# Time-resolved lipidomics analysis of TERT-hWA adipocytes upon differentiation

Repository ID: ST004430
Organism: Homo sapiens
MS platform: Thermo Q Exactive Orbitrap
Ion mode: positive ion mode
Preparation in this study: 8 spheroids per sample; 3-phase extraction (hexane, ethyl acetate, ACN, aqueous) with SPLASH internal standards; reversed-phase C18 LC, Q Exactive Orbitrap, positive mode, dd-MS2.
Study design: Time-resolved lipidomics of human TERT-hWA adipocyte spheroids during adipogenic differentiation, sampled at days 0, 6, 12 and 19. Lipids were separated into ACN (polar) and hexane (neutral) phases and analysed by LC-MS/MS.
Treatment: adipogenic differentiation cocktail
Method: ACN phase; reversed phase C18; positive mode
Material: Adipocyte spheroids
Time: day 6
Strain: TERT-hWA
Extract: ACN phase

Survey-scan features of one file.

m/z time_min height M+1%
384.311 1.22 4.8e5 20
361.235 1.22 4.2e5 -
279.196 1.22 2.2e5 -
338.269 1.22 2.1e5 -
432.251 1.27 6.0e7 23
387.193 1.27 3.4e7 21
404.220 1.27 2.1e7 22
409.175 1.27 1.7e7 20
425.150 1.27 6.4e6 20
458.248 1.27 1.9e6 20
450.202 1.27 1.5e6 25
418.236 1.27 1.3e6 21
488.314 1.27 1.3e6 24
343.296 1.27 7.3e5 17
460.283 1.27 6.1e5 -
457.252 1.27 5.1e5 -
474.298 1.27 4.9e5 -
290.269 1.27 4.6e5 17
475.293 1.27 3.9e5 -
446.267 1.27 3.7e5 -
324.275 1.27 3.2e5 -
435.171 1.27 3.1e5 -
307.248 1.27 3.1e5 -
430.217 1.27 3.0e5 -
446.242 1.27 2.6e5 -
331.131 1.27 2.4e5 -
476.258 1.27 2.2e5 -
447.262 1.27 1.8e5 -
272.259 1.31 4.8e5 19
354.285 1.36 7.1e6 -
382.317 1.36 7.6e5 -
372.136 1.36 2.8e5 24
304.300 1.40 5.7e5 23
360.311 1.40 2.8e5 21
332.280 1.40 2.1e5 -
348.238 1.45 9.6e5 -
322.238 1.54 1.9e6 20
294.207 1.54 1.8e6 18
388.212 1.54 5.1e5 -
360.181 1.54 2.0e5 -
